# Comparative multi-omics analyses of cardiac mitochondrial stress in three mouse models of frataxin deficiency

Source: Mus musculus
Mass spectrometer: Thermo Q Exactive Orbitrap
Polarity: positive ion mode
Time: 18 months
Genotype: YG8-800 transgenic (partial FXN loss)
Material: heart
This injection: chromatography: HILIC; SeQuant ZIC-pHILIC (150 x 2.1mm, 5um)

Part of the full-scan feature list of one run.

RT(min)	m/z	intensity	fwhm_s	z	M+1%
5.36	268.076	6.6e4	12	-	-
5.36	275.103	3.2e4	10	-	-
5.38	479.191	2.8e5	16	1	26
5.38	350.094	1.2e5	17	-	-
5.38	134.117	8.8e4	15	-	-
5.38	261.120	6.0e4	15	-	-
5.38	180.105	4.9e4	53	-	-
5.38	218.186	3.9e4	14	-	-
5.38	213.123	3.9e4	62	-	-
5.38	158.190	3.8e4	44	-	-
5.38	183.049	3.6e4	10	-	-
5.38	557.183	3.0e4	6	-	-
5.41	290.085	4.3e5	11	1	13
5.41	587.150	7.1e4	14	-	-
5.41	160.062	7.0e4	23	-	-
5.41	136.055	5.1e4	14	-	-
5.41	206.054	3.8e4	26	-	-
5.41	270.147	3.6e4	14	-	-
5.41	377.012	3.1e4	10	-	-
5.43	460.217	1.1e5	19	1	29
5.43	80.948	9.8e4	24	-	-
5.43	250.051	9.8e4	16	-	-
5.43	405.199	6.7e4	19	-	-
5.43	165.925	5.5e4	113	-	-
5.43	543.185	4.2e4	11	-	-
5.43	327.007	3.2e4	195	-	-
5.43	73.028	3.2e4	10	-	-
5.45	229.154	1.0e5	23	-	-
5.45	312.111	1.0e5	20	-	-
5.45	294.100	8.8e4	17	-	-
5.45	372.076	8.7e4	20	-	-
5.45	136.056	8.3e4	10	-	-
5.45	155.081	5.3e4	245	-	-
5.45	159.100	3.9e4	182	-	-
5.45	236.072	3.7e4	17	-	-
5.45	351.096	3.4e4	9	-	-
5.47	139.050	1.0e5	15	-	-
5.47	177.088	8.2e4	17	-	-
5.47	119.035	5.6e4	16	-	-
5.47	280.090	3.9e4	10	-	-
5.47	186.149	2.9e4	25	-	-
5.49	119.089	1.0e5	62	-	-
5.49	115.086	9.4e4	13	-	-
5.49	246.170	7.2e4	17	-	-
5.49	279.093	3.1e4	190	-	-
5.51	224.164	1.7e5	37	1	19
5.51	112.087	1.4e5	74	-	-
5.51	136.112	6.2e4	99	-	-
5.51	192.138	4.5e4	28	-	-
5.53	146.117	4.1e5	5	-	-
5.53	266.195	5.0e4	18	-	-
5.53	112.050	4.3e4	21	-	-
5.53	326.207	4.2e4	43	-	-
5.53	131.081	3.1e4	44	-	-
5.55	137.059	3.4e5	15	1	5
5.57	158.044	6.3e4	12	-	-
5.57	119.035	5.4e4	7	-	-
5.59	136.057	8.6e4	10	-	-
5.59	136.068	8.1e4	8	-	-
5.64	113.071	2.4e5	12	-	-
5.64	74.096	2.3e5	13	-	-
5.64	166.086	5.2e4	18	-	-
5.66	130.123	1.5e5	20	-	-
5.66	100.039	4.0e4	39	-	-
5.68	196.097	8.7e4	15	-	-
5.68	220.064	4.4e4	13	-	-
5.71	275.110	1.3e5	12	-	-
5.71	270.154	1.2e5	13	1	11
5.71	253.128	7.4e4	13	-	-
5.71	86.060	6.8e4	57	-	-
5.73	126.066	4.8e4	30	-	-
5.75	175.144	7.5e4	12	-	-
5.75	114.055	3.1e4	7	-	-
5.79	74.096	2.2e5	16	-	-
5.79	177.075	1.6e5	11	-	-
5.79	228.122	8.8e4	9	-	-
5.79	274.165	8.3e4	11	-	-
5.79	203.139	7.6e4	12	-	-
5.79	86.071	4.3e4	9	-	-
5.79	221.025	3.2e4	11	-	-
5.79	134.117	3.0e4	12	-	-
5.82	249.107	4.1e5	9	1	9
5.82	115.063	3.5e5	11	1	4
5.82	152.022	2.6e5	12	1	5
5.82	158.030	5.5e4	12	-	-
5.84	233.149	8.8e4	15	-	-
5.84	271.092	3.6e4	12	-	-
5.84	240.027	3.0e4	17	-	-
5.84	218.046	3.0e4	15	-	-
5.86	158.154	4.4e5	104	-	-
5.86	117.102	5.4e4	33	-	-
5.88	196.064	1.8e5	15	1	7
5.88	166.072	6.8e4	12	-	-
5.88	168.946	5.0e4	44	-	-
5.91	102.128	2.1e5	15	1	8
5.91	88.076	1.5e5	16	-	-
5.91	144.065	1.0e5	12	-	-
5.91	170.096	6.8e4	22	-	-
5.91	206.027	5.6e4	42	-	-
5.91	188.128	3.6e4	13	-	-
